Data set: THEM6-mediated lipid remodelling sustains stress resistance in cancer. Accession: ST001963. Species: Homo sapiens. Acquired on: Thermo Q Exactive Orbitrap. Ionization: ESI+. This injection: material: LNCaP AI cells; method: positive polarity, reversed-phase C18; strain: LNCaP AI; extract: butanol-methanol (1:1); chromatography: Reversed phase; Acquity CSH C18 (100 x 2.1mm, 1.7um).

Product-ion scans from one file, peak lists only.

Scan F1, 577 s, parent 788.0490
ms2 = [(184.0735, 100)]

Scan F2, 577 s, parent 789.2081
ms2 = [(184.0735, 100), (185.0770, 5)]

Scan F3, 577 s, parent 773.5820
ms2 = [(184.0736, 100), (185.0772, 13), (342.3095, 5), (343.3117, 4), (632.5610, 13)]

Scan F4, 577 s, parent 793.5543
ms2 = [(120.9661, 33), (164.0085, 75), (184.0733, 42), (185.0767, 18), (186.0782, 23), (187.0815, 10), (341.3052, 4), (630.5507, 15), (651.5259, 4), (652.4347, 4), (652.5374, 100), (750.5127, 30), (793.5509, 26)]

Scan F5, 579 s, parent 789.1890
ms2 = [(184.0734, 100), (185.0769, 5)]

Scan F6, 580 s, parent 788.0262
ms2 = [(184.0735, 100)]

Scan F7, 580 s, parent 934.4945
ms2 = [(131.1161, 5), (246.0860, 6), (261.1466, 6), (313.2281, 6), (357.7599, 7), (387.9102, 6), (394.6721, 6), (814.5343, 100), (836.6060, 8)]

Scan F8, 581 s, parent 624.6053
ms2 = [(59.0608, 100)]

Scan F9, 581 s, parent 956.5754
ms2 = [(87.9808, 17), (146.9818, 33), (275.8165, 15), (596.4440, 19), (653.5443, 66), (777.5405, 23), (836.6081, 100), (927.2540, 22)]

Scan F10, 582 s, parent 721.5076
ms2 = [(59.0608, 100), (157.9176, 5), (184.0735, 70), (185.0769, 8), (344.0430, 4), (579.5374, 7), (580.5377, 58)]

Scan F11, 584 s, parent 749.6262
ms2 = [(88.1121, 9), (184.0735, 100), (185.0770, 13)]

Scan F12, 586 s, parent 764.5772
ms2 = [(102.1279, 100), (184.0740, 23), (236.2373, 72), (264.2698, 31), (544.4073, 5)]

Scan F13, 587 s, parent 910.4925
ms2 = [(544.3479, 4), (790.5348, 100)]

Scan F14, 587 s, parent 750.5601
ms2 = [(88.1122, 57), (184.0735, 100), (185.0770, 24), (186.0777, 9)]

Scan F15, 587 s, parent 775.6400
ms2 = [(184.0735, 100), (185.0769, 12)]

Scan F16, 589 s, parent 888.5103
ms2 = [(241.8543, 4), (790.3990, 5), (790.5341, 100)]

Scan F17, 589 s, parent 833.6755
ms2 = [(62.9090, 6), (84.0680, 7), (88.1122, 27), (134.1673, 6), (184.0737, 30), (188.8110, 6), (197.9627, 7), (318.2794, 6), (389.8312, 7), (442.9246, 6), (451.1608, 7), (544.4792, 7), (605.5510, 100), (650.5815, 15), (774.5707, 25)]

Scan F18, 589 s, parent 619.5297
ms2 = [(95.0857, 58), (104.0996, 47), (320.1330, 63), (527.4822, 100), (601.5183, 99)]

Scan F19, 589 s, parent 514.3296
ms2 = [(79.0098, 72), (93.0683, 88), (180.9264, 93), (181.7988, 88), (184.0726, 100), (270.0520, 84)]

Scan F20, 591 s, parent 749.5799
ms2 = [(184.0735, 100), (185.0770, 14), (606.5548, 5), (608.5604, 21)]

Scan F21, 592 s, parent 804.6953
ms2 = [(88.1122, 62), (184.0735, 100), (185.0771, 27), (186.0782, 12), (605.5511, 4)]

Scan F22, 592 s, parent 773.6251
ms2 = [(95.0856, 4), (184.0735, 47), (631.5671, 7), (632.5699, 100)]

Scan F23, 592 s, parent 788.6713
ms2 = [(184.0735, 100)]

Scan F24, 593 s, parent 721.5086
ms2 = [(59.0608, 100), (66.9791, 6), (112.1111, 7), (184.0734, 80), (271.2343, 6), (280.8398, 7), (334.0778, 7), (567.9198, 8), (660.1033, 9)]

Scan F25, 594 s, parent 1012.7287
ms2 = [(146.1704, 4), (638.7986, 5), (748.8787, 4), (790.9335, 4), (1012.7302, 100)]

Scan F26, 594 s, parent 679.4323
ms2 = [(57.9479, 5), (58.9563, 5), (60.0813, 6), (71.9829, 5), (144.1654, 7), (416.1110, 6), (511.2430, 100)]

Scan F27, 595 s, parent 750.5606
ms2 = [(88.1122, 100), (184.0735, 26)]

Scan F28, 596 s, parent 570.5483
ms2 = [(53.9479, 5), (57.0704, 10), (71.0859, 8), (72.0890, 6), (73.9138, 5), (79.9065, 6), (81.0697, 7), (83.0856, 6), (95.0854, 13), (160.9716, 6), (225.2210, 10), (272.0594, 6), (462.7952, 6), (566.1215, 7), (570.5494, 100)]

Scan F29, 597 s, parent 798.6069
ms2 = [(184.0734, 100)]

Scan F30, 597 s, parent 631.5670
ms2 = [(65.9047, 13), (69.0705, 14), (83.0853, 14), (95.0859, 17), (336.2633, 16), (377.0029, 16), (631.5615, 100)]

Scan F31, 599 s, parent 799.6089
ms2 = [(184.0735, 100), (185.0770, 11)]

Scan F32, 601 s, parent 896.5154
ms2 = [(711.6215, 6), (798.5383, 100)]

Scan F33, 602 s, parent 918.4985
ms2 = [(79.9659, 6), (145.1102, 6), (404.0014, 6), (410.9307, 6), (420.7076, 6), (595.0816, 7), (798.5381, 100), (838.2126, 7)]

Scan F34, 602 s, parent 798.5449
ms2 = [(184.0735, 100), (657.5822, 8)]

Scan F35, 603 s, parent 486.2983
ms2 = [(55.9847, 56), (108.9171, 65), (188.8416, 68), (415.4118, 80), (486.2944, 100)]

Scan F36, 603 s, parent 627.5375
ms2 = [(59.0606, 63), (76.0217, 91), (122.0270, 100), (143.1867, 81), (221.0505, 63)]

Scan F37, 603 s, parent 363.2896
ms2 = [(51.0130, 22), (57.9086, 21), (93.0700, 25), (121.1014, 30), (138.0131, 24), (159.0588, 22), (363.2922, 100)]

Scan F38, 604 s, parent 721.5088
ms2 = [(59.0608, 100), (114.9546, 7), (184.0739, 43), (244.9767, 6), (294.8729, 7), (673.0229, 7)]

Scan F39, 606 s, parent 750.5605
ms2 = [(88.1122, 9), (184.0735, 100), (185.0770, 24), (186.0779, 8)]

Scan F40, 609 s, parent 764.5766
ms2 = [(102.1278, 100), (207.9867, 5), (495.7770, 5), (550.6742, 5)]

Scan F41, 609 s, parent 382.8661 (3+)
ms2 = [(142.9482, 10), (164.9302, 64), (244.8969, 6), (262.9073, 17), (266.8786, 43), (284.8891, 100), (346.8441, 4), (364.8558, 4)]

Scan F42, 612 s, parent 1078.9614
ms2 = [(282.2791, 9), (300.2893, 18), (335.8698, 5), (369.7582, 5), (544.3013, 5), (648.6301, 100), (666.6354, 22), (874.5883, 5), (942.4911, 5)]

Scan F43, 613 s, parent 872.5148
ms2 = [(774.5385, 100)]

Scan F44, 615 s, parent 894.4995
ms2 = [(64.8983, 5), (145.0926, 5), (184.0731, 41), (244.2045, 6), (417.0089, 5), (679.6605, 7), (774.5403, 100)]

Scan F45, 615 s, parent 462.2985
ms2 = [(118.0818, 73), (262.0446, 75), (263.8118, 75), (315.7462, 100)]

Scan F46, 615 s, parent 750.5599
ms2 = [(88.1122, 100), (184.0734, 69), (185.0777, 17)]

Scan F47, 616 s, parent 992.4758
ms2 = [(228.7531, 7), (247.7303, 6), (325.1576, 7), (626.2136, 10), (774.5399, 100), (894.4917, 21)]

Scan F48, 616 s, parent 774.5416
ms2 = [(184.0735, 100)]

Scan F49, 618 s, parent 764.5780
ms2 = [(102.1280, 71), (123.9468, 5), (184.0737, 100), (185.0776, 6), (406.7340, 6), (440.7123, 5), (605.1638, 6), (727.5762, 5)]

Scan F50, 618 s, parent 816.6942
ms2 = [(184.0734, 100), (185.0770, 12), (186.0782, 9)]

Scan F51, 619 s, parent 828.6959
ms2 = [(184.0733, 100), (185.0771, 8), (348.7256, 6), (648.6270, 20)]

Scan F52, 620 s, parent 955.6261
ms2 = [(101.9504, 8), (176.0385, 9), (228.8086, 9), (314.3319, 12), (353.2605, 9), (478.6592, 8), (479.1783, 9), (560.5518, 8), (591.6076, 10), (652.5977, 63), (776.5966, 100), (835.6735, 70)]

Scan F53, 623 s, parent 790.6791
ms2 = [(184.0735, 100), (185.0772, 12), (186.0780, 8)]

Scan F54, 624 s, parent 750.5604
ms2 = [(88.1122, 100), (184.0734, 12)]

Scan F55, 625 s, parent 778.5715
ms2 = [(116.1434, 100), (120.9660, 35), (156.1302, 7), (164.0080, 90), (184.0739, 17), (301.9673, 11), (307.3002, 13), (357.0096, 8), (392.1643, 11), (467.2560, 11), (517.5191, 10), (608.5301, 12), (637.5562, 20), (660.0622, 10), (735.5282, 99), (778.5659, 61)]

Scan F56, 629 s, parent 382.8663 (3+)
ms2 = [(142.9483, 8), (164.9302, 67), (244.8964, 7), (262.9069, 18), (266.8785, 44), (284.8891, 100), (364.8555, 5)]

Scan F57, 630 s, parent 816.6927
ms2 = [(184.0735, 100)]

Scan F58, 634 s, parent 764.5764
ms2 = [(59.0494, 4), (102.1279, 100), (108.0054, 5), (117.9260, 5), (127.9008, 5), (154.9670, 5), (184.0730, 7), (290.3456, 5), (444.1457, 6), (478.9369, 5)]

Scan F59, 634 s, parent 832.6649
ms2 = [(180.8394, 3), (184.0730, 3), (235.9571, 3), (832.6646, 100)]

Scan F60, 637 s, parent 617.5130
ms2 = [(53.6345, 8), (62.8791, 10), (64.6407, 13), (69.7111, 10), (77.5247, 11), (157.7410, 10), (229.4081, 11), (408.0526, 12), (609.6955, 15), (617.5056, 100)]

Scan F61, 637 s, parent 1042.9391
ms2 = [(78.0474, 4), (252.2687, 6), (264.2690, 100), (614.6188, 4), (835.6929, 5)]

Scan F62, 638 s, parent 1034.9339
ms2 = [(236.2374, 5), (264.2686, 100), (586.5992, 7), (588.6050, 5), (604.5988, 14), (855.3700, 5), (1016.9136, 8)]

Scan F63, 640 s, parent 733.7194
ms2 = [(88.1122, 100), (184.0739, 10), (240.7954, 5), (384.7992, 5), (410.0636, 5), (527.7290, 5)]
